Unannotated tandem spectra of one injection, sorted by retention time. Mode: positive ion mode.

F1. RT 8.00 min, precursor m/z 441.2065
above 25% of base peak at m/z 123.0413	165.0902	181.0796	209.0769	223.0919	237.1073.
5-25% at m/z 109.1022	121.0618	121.0983	123.0796	123.1160	125.0189	137.0576	137.0959	149.1306	163.1471	165.0500	166.0925	179.0667	179.1029	183.0616	193.0828	195.0963	197.0760	207.0966	235.1295	237.1463	238.1128	251.1236	253.1002	255.1208	281.1377	295.1506	309.1635	311.1402	439.2215.

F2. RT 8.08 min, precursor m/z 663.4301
above 25% of base peak at m/z 663.4256.
5-25% at m/z 123.0412.
below 5% at m/z 103.0392	115.0732	117.0906	123.1163	137.0589	157.1194	163.0722	165.0505	165.0896	175.1333	179.1025	181.0827	193.0810	195.0998	197.0766	211.0920	237.1072	255.1192	295.1477	309.1665	329.1549	335.2099	345.1493	353.1562	363.1739	403.1989	404.3192	405.2527	433.2386	443.2236	634.4243	634.9183	661.3474	661.4592.

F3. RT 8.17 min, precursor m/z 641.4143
above 25% of base peak at m/z 641.4124.
5-25% at m/z 123.0415	137.0558	181.0821	237.1076	329.1534	612.9059.
below 5% at m/z 109.0997	117.0882	123.0791	137.0948	179.0669	193.0822	195.0959	197.0770	209.0763	221.1150	223.0905	249.1107	251.1238	267.1177	271.1156	283.1108	295.1482	309.1259	313.1570	321.1696	325.1604	339.1393	341.1532	351.1772	369.1837	381.1838	389.2556	612.4128	613.4185.

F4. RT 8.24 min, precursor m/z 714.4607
above 25% of base peak at m/z 714.4572.
5-25% at m/z 123.0407.
below 5% at m/z 117.0900	123.0790	137.0563	157.1204	165.0515	175.1304	181.0812	193.0819	195.0976	197.0766	209.0775	211.0934	223.0912	233.1721	235.1260	237.1096	251.1254	295.1498	307.1468	325.1629	329.1552	341.1523	345.1496	351.1389	361.1758	381.1871	399.1988	403.1911	411.1982	415.1933	419.2231	651.3890	685.4547	709.4295.

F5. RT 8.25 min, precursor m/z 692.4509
above 25% of base peak at m/z 692.4455.
below 5% at m/z 87.0435	97.0632	99.0805	108.0847	115.0739	117.0894	123.0409	123.0805	137.0563	157.1212	175.1322	177.0865	179.1014	181.0813	183.0610	197.0765	209.0773	237.1056	253.1021	255.1175	267.1204	269.1341	285.1273	311.1383	329.1550	341.1536	357.1509	375.1956	385.1786	433.2343	491.2775	607.3624	663.4440	663.9387	690.5010.

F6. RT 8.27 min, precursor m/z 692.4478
above 25% of base peak at m/z 692.4450.
below 5% at m/z 99.0798	103.0389	108.0851	115.0741	117.0885	123.0401	123.0811	137.0568	157.1182	175.1302	179.0640	181.0825	193.0812	195.0986	197.0787	209.0775	211.0914	233.1743	251.1276	255.1170	267.1179	271.1131	283.1101	307.1506	313.1581	329.1520	381.1870	385.1802	387.1973	389.2469	403.1897	447.2937	491.2796	663.9438	689.4907.

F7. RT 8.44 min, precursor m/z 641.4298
above 25% of base peak at m/z 641.4292.
5-25% at m/z 123.0404	323.1440.
below 5% at m/z 97.0654	99.0447	117.0914	137.0568	163.0700	175.1321	181.0824	193.0809	195.0964	197.0753	209.0807	221.1141	223.0923	235.1296	237.1066	249.1067	251.1245	253.1020	265.1026	265.1393	267.1184	279.1182	283.1137	309.1649	311.1463	313.1656	329.1520	339.1372	353.1545	389.2471	447.2922	639.3098	639.3647.

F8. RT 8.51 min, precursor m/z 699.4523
above 25% of base peak at m/z 699.4507.
below 5% at m/z 89.0604	99.0805	115.0730	117.0908	123.0416	137.0563	175.1310	181.0815	193.0821	195.0972	197.0767	209.0747	223.0904	237.1076	251.0848	251.1221	253.1024	255.1186	267.1188	279.1539	295.1450	311.1503	313.1990	325.1572	329.1560	339.1743	341.1529	368.1718	383.2004	389.2441	447.2476	670.4482	670.9550	679.4241	697.3345.

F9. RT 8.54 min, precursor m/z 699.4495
above 25% of base peak at m/z 699.4506.
5-25% at m/z 117.0887	123.0391	175.1299	197.0768.
below 5% at m/z 115.0741	137.0576	153.0529	163.0723	165.0512	179.0674	181.0824	195.0962	209.0772	211.0931	223.0932	237.1072	249.1058	253.1036	255.1192	267.1149	271.1130	295.1487	311.1414	313.1591	323.1418	329.1573	341.1544	351.1727	369.1830	385.1802	389.2424	447.2472	670.4515	670.9589	697.3003.

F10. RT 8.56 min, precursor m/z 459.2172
above 25% of base peak at m/z 123.0394	165.0884.
5-25% at m/z 99.0438	107.0828	109.0988	121.0643	123.0791	124.0427	125.0965	137.0541	137.0934	141.0893	149.1335	166.0919	179.0680	179.1034	181.0804	183.0622	195.1005	197.0768	209.0744	209.1151	211.0933	221.1117	237.1053	253.1014	253.1361	255.1144	269.1326	295.1545	329.1515	443.3370	456.3286	457.2363	457.3238.
below 5% at m/z 309.1650.

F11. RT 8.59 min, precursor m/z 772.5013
above 25% of base peak at m/z 772.4973.
5-25% at m/z 117.0897	175.1321.
below 5% at m/z 87.0438	99.0782	103.0391	108.0841	115.0735	123.0400	137.0562	137.1047	157.1201	181.0804	186.1197	209.0767	223.0923	233.1700	237.1070	253.1046	255.1180	295.1481	311.1468	389.2483	409.2648	413.1743	438.2863	447.2903	467.3046	496.3276	505.3321	554.3695	563.3723	621.4092	709.4349	737.4992	767.4650.

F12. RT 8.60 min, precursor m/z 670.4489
above 25% of base peak at m/z 670.4479.
5-25% at m/z 123.0395.
below 5% at m/z 117.0907	123.0799	137.0540	139.0739	157.1183	175.1319	181.0817	183.0602	193.0802	195.0968	197.0767	207.0970	209.0763	235.1282	237.1067	253.1019	255.1183	279.1533	295.1464	311.1429	313.1607	313.1953	323.1429	325.1544	329.1503	341.1557	351.1739	369.1859	385.1801	389.2473	447.2896	505.3341	563.3649	667.3892.

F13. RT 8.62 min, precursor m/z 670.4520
above 25% of base peak at m/z 670.4505.
below 5% at m/z 89.0602	99.0793	115.0750	117.0892	123.0405	137.0567	165.0516	175.1332	181.0797	193.0795	195.0977	197.0794	209.0768	221.1126	237.1072	239.1250	253.1025	255.1177	267.1189	281.1275	295.1128	309.1667	311.1455	329.1564	331.2061	341.1534	367.1690	385.1798	389.2493	397.1789	403.1995	411.1957	447.2892	505.3374	563.3716.

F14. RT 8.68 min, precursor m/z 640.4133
above 25% of base peak at m/z 640.4113.
5-25% at m/z 87.0440	117.0891	123.0416	137.0574	165.0492	181.0814	193.0811	195.0965	197.0762	209.0739	211.0913	223.0895	237.1066	251.1224	255.1183	265.1052	267.1177	283.1100	311.1448	329.1542	335.2119	337.1567	341.1559	447.2858	637.4167.
below 5% at m/z 89.0579	115.0733	137.0944	165.0885	175.1321	179.1011	295.1472	321.1633	323.1410	637.4974.

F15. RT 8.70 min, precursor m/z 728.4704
above 25% of base peak at m/z 728.4697.
5-25% at m/z 123.0403.
below 5% at m/z 115.0707	117.0900	137.0558	175.1300	181.0819	193.0806	195.0952	197.0760	209.0753	211.0910	221.1128	223.0896	233.1734	237.1064	239.0906	251.1218	253.1021	255.1175	267.1145	271.1168	306.2785	329.1505	365.1987	385.1798	389.2487	397.1783	399.1909	411.1958	425.2087	447.2489	447.2869	699.4732	699.9648	700.4719.

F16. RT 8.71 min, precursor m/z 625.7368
above 25% of base peak at m/z 622.0217	623.0242.
5-25% at m/z 477.9875	539.9998	541.0022	558.0113	624.0273	625.7332.

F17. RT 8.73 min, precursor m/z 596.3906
above 25% of base peak at m/z 596.3835.
5-25% at m/z 117.0893	123.0415	123.0789	181.0821	193.0782	195.0979	209.0761	223.0886	237.1043	255.1169	293.1306	295.1444	329.1515	389.2415	393.2031	447.2888	505.3307.
below 5% at m/z 87.0430	115.0732	137.0578	163.0695	179.0643	197.0764	211.0906	221.1089	249.1044	267.1150	295.1136	307.1482	313.1533	325.1611	349.1782	451.2454	563.3660	593.3229.

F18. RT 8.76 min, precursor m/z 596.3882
above 25% of base peak at m/z 596.3833.
5-25% at m/z 109.0994	121.0996	123.0394	123.0789	135.1191	137.0547	163.1448	175.1297	179.1030	181.0820	193.0820	195.0972	197.0760	207.0949	209.0758	223.0913	237.1079	249.1078	253.1008	255.1170	263.2348	267.1168	267.1548	293.1697	295.1478	297.1261	309.1247	311.1414	329.1521	341.1536	353.1549	353.1870	389.2458	563.3612	593.3842.

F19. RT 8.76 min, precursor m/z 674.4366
above 25% of base peak at m/z 674.4313.
5-25% at m/z 117.0893	123.0404	137.0555	175.1300	181.0812	237.1039	329.1528	671.4531.
below 5% at m/z 97.0644	99.0821	115.0748	123.0785	133.0827	157.1202	183.0582	193.0798	195.0971	197.0742	209.0753	211.0941	221.1120	223.0911	253.0991	255.1213	271.1140	283.1112	295.1448	311.1414	341.1602	353.1949	355.1701	369.1888	403.1946	670.9513	671.4037.

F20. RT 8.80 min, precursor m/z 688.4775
above 25% of base peak at m/z 87.0437	99.0803	117.0894	123.0387	137.0561	157.1193	175.1307	181.0810	193.0819	197.0757	209.0761	233.1708	255.1171	329.1541	331.2071	385.1783	389.2484	447.2893	448.2893	505.3259	506.3364	563.3671	564.3751	621.4146	679.4520.
5-25% at m/z 97.0632	115.0754	195.0973	237.1083	251.1221	267.1163	295.1479	311.1427	313.1966	330.1570	355.2602.

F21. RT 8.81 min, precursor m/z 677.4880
above 25% of base peak at m/z 674.0953	674.4316	674.7655	675.0997.
5-25% at m/z 87.0437	99.0792	108.0847	115.0731	117.0895	123.0402	137.1021	157.1190	175.1309	181.0830	195.0952	197.0764	209.0756	329.1531	675.4348.
below 5% at m/z 137.0558	193.0817	237.1095	313.1613	389.2440	675.7670.

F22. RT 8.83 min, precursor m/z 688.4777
above 25% of base peak at m/z 115.0743	117.0900	123.0400	137.0562	175.1302	181.0808	195.0977	197.0750	233.1712	237.1055	253.1004	255.1185	313.1593	313.1952	329.1564	331.2031	371.2361	385.1794	389.2466	390.2511	447.2888	448.2903	505.3260	563.3699	564.3722	621.4162	679.4515.
5-25% at m/z 81.0300	99.0783	157.1198	183.0609	209.0748	221.1125	255.1539	311.1434	685.3659.

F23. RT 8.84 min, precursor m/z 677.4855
above 25% of base peak at m/z 674.0934	674.4313	674.7665	675.0956.
5-25% at m/z 99.0784	108.0836	115.0731	117.0896	123.0397	123.0767	157.1208	175.1302	181.0815	197.0768	237.1089	255.1169	283.1123	313.1558	329.1536	341.1522	369.1836	387.1921	675.4312	675.5024.
below 5% at m/z 101.0928	137.0524	179.0667	195.0986	209.0769	211.0917	233.1719	295.1482	309.2183	323.1370	345.1451	363.1758.

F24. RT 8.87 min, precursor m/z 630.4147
above 25% of base peak at m/z 99.0784	101.0957	117.0900	123.0403	133.0849	137.0569	157.1213	175.1298	181.0799	183.0592	193.0788	195.0957	197.0753	209.0757	211.0897	223.0900	235.1272	255.1179	267.1161	313.1597	325.1540	329.1534	341.1486	387.1959	389.2496	437.2343	447.2832	469.2849	505.3263	563.3678	611.3529	628.3881	628.6442	628.8922.

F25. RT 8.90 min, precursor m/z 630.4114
above 25% of base peak at m/z 630.4048.
5-25% at m/z 117.0904	123.0405	137.0556	175.1319	181.0801	195.0961	197.0752	237.1068	255.1172	325.1564	329.1524	355.0654	447.2877	628.6436	628.8906.
below 5% at m/z 97.0652	115.0750	123.0792	133.0847	177.0852	207.0956	209.0750	211.0920	223.0610	267.1196	271.1093	285.0065	299.0565	327.1366	349.1866	389.2439	390.2523	505.3307	627.3189	628.3825.

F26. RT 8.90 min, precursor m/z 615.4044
above 25% of base peak at m/z 615.3970.
5-25% at m/z 117.0891	123.0406	133.0832	137.0557	193.0812	209.0747	237.1115	253.0990	311.1421	329.1553	389.2413	447.2854	505.3277	563.3688.
below 5% at m/z 97.0628	115.0748	123.0783	157.1202	175.1286	177.1095	181.0831	195.0970	197.0768	233.1719	235.1304	255.1225	295.1498	313.1570	313.1939	356.0624	357.0651	369.1840	393.2029	613.3167	613.4369.

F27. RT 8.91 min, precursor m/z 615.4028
above 25% of base peak at m/z 615.3969.
5-25% at m/z 99.0809	117.0901	123.0403	137.0548	175.1306	181.0805	193.0800	195.0976	197.0751	223.0620	237.1060	255.1156	285.0048	286.0078	311.1396	329.1529	355.0644	356.0650	357.0679	389.2424	447.2866	505.3269	613.3057	613.4335.
below 5% at m/z 183.0611	209.0801	223.0956	235.1260	268.9860	295.1478	313.1604	341.1581	372.0959	557.4461	567.3265.

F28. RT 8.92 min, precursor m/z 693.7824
above 25% of base peak at m/z 693.7785.
5-25% at m/z 117.0897	123.0406	181.0798	197.0752.
below 5% at m/z 87.0439	89.0597	101.0606	108.0841	115.0729	133.0842	137.0946	157.1185	175.1310	177.1126	193.0817	195.0994	209.0747	211.0928	221.1138	221.1429	223.0912	237.1062	255.1179	311.1442	329.1518	341.1554	349.1833	361.2132	381.1852	385.1791	387.1946	389.2409	393.1998	505.3368	691.3738.

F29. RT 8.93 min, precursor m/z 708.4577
above 25% of base peak at m/z 708.4543.
5-25% at m/z 99.0800	115.0730	117.0902	123.0421	123.0773	137.0555	175.1309	181.0799	193.0823	195.0966	197.0762	209.0742	211.0923	237.1080	251.1274	255.1183	295.1428	329.1499	387.1953	705.4656.
below 5% at m/z 108.0844	121.0983	133.0852	157.1183	179.1042	183.0588	223.0938	253.1391	267.1151	325.1600	349.1886	385.1821	389.2412	395.1575	405.2490.

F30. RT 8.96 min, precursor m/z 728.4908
above 25% of base peak at m/z 728.4893.
below 5% at m/z 99.0789	108.0837	115.0735	117.0891	123.0398	137.0566	157.1196	175.1308	181.0810	186.1203	195.0983	197.0752	209.0757	223.0919	233.1703	237.1054	253.1015	255.1207	295.1528	313.1946	329.1526	331.2052	341.1522	367.1678	389.2476	403.1917	415.1943	447.2878	505.3266	563.3740	564.3755	621.4156	679.4625	680.4614	725.4391.

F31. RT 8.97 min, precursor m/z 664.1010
above 25% of base peak at m/z 664.0938.
5-25% at m/z 117.0885	123.0410	181.0826	197.0754	389.2422.
below 5% at m/z 87.0433	115.0731	133.0851	137.0555	157.1192	177.1081	193.0789	195.0980	209.0743	221.1133	223.0903	233.1725	235.1263	237.1096	255.1178	267.1187	277.1420	283.1121	295.1457	311.1423	325.1579	329.1508	345.1458	347.1971	349.1788	369.1873	403.1954	505.3338	597.3417	661.5061.

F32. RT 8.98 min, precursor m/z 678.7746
above 25% of base peak at m/z 678.7688.
5-25% at m/z 117.0892	123.0413	137.0555	175.1317.
below 5% at m/z 87.0432	89.0587	115.0745	123.0781	133.0842	139.0724	157.1206	181.0830	193.0798	195.0991	197.0777	209.0783	237.1067	255.1190	267.1179	271.1084	281.1377	329.1531	345.1467	387.1927	389.2511	391.2425	447.2873	481.2589	505.3307	542.3311	621.4136	641.3665	675.9188	676.1748	676.4293.

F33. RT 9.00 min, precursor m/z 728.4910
above 25% of base peak at m/z 728.4892.
below 5% at m/z 97.0638	99.0796	115.0732	117.0907	123.0406	137.0551	157.1010	157.1204	175.1301	179.0646	181.0814	183.0615	186.1231	195.0970	197.0765	209.0755	215.1430	223.0898	233.1714	237.1063	255.1207	267.1202	313.1955	323.1437	329.1553	369.1853	389.2482	425.2111	447.2860	505.3236	561.3462	563.3712	621.4116	679.4594	725.4583.

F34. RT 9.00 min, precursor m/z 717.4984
above 25% of base peak at m/z 117.0898	157.1193	175.1302	186.1213	233.1718	313.1944	331.2056	389.2477	447.2885	505.3275	563.3678	621.4090	679.4553.
5-25% at m/z 99.0787	115.0745	123.0411	133.0827	137.0565	157.1047	179.0664	181.0817	197.0770	209.0764	211.0918	255.1187	329.1547	371.2363	415.1861	448.2938	503.3151	506.3307	564.3776	622.4222	680.4578	714.5339	715.5346.

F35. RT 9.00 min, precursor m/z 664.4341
above 25% of base peak at m/z 664.4286.
5-25% at m/z 117.0890	123.0404.
below 5% at m/z 99.0800	115.0738	123.0796	133.0846	137.0556	175.1294	181.0804	193.0816	195.0961	197.0761	209.0765	233.1708	251.1191	255.1168	271.1115	313.1924	325.1547	329.1531	345.1513	367.1661	385.1777	389.2456	433.2523	447.2847	481.2582	505.3326	539.3038	597.3375	607.3829	621.4136	661.4155	661.4820	662.4725.

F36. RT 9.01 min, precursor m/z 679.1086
above 25% of base peak at m/z 679.1045.
5-25% at m/z 117.0903	123.0407	133.0832	137.0553	175.1308	197.0759	677.4545.
below 5% at m/z 87.0424	89.0599	99.0796	108.0841	115.0729	123.0801	139.0717	157.1229	181.0823	183.0613	193.0819	209.0755	211.0942	223.0922	233.1705	237.1063	251.1207	253.1393	255.1171	365.1811	389.2437	447.2872	505.3180	563.3741	621.4081	676.1700	676.4263	676.5118.

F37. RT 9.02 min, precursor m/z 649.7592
above 25% of base peak at m/z 649.7527.
5-25% at m/z 115.0739	117.0893	123.0396	175.1304	197.0741	447.2876.
below 5% at m/z 87.0424	99.0787	133.0842	137.0548	181.0813	183.0653	193.0807	195.0970	209.0732	237.1042	251.1240	255.1150	295.1510	313.1952	329.1525	341.1518	345.1462	389.2474	393.2101	437.2344	505.3287	527.3224	553.3195	563.3691	567.3351	647.4727.

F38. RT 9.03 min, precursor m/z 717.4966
above 25% of base peak at m/z 99.0803	117.0896	123.0387	137.0559	157.1184	175.1313	181.0825	211.0922	233.1711	329.1532	331.2037	385.1765	389.2469	447.2902	505.3293	563.3693	621.4135	664.0912	679.4565	713.7897.
5-25% at m/z 87.0434	89.0593	115.0735	157.1004	186.1198	195.0961	209.0776	255.1188	313.1963	371.2339	387.1925	399.1902	403.1930	503.3163	680.4564	715.5375.

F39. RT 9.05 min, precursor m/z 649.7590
above 25% of base peak at m/z 649.7527.
5-25% at m/z 117.0901	123.0404	175.1301	329.1520.
below 5% at m/z 87.0431	89.0587	99.0785	115.0739	133.0831	137.0565	163.0700	179.1039	181.0817	193.0823	195.0995	197.0754	197.1140	209.0758	211.0914	237.1078	239.1224	255.1185	271.1122	311.1402	313.1933	341.1521	389.2460	393.2090	447.2888	495.2712	505.3267	527.3232	553.3099	563.3712	647.4465.

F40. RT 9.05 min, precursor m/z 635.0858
above 25% of base peak at m/z 635.0771.
5-25% at m/z 117.0903	123.0393	175.1307	389.2485	631.8972	632.1453.
below 5% at m/z 87.0432	89.0588	115.0743	123.0795	133.0849	137.0565	177.1075	181.0821	197.0767	197.1125	223.0901	233.1704	237.1078	251.1189	255.1167	279.1200	329.1556	349.1932	393.2057	407.2192	447.2864	451.2488	505.3288	509.2866	563.3664	567.3297	632.3962	632.6500	633.4594.

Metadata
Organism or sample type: Mus musculus
Mass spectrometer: maXis
Preparation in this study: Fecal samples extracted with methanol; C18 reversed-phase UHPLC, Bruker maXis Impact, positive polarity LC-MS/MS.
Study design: Fecal metabolomics of mice to study how APE1 protects the digestive tract from DNA damage initiated by bacterial infection. Mouse groups (wild type, heterozygous, and other genotypes) were sampled at several weeks.
Run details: extract: methanol; method: C18 RP-UHPLC, positive mode, maXis Impact; material: feces
Data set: SEED Mouse Fecal
Keywords: mouse, fecal, SEED
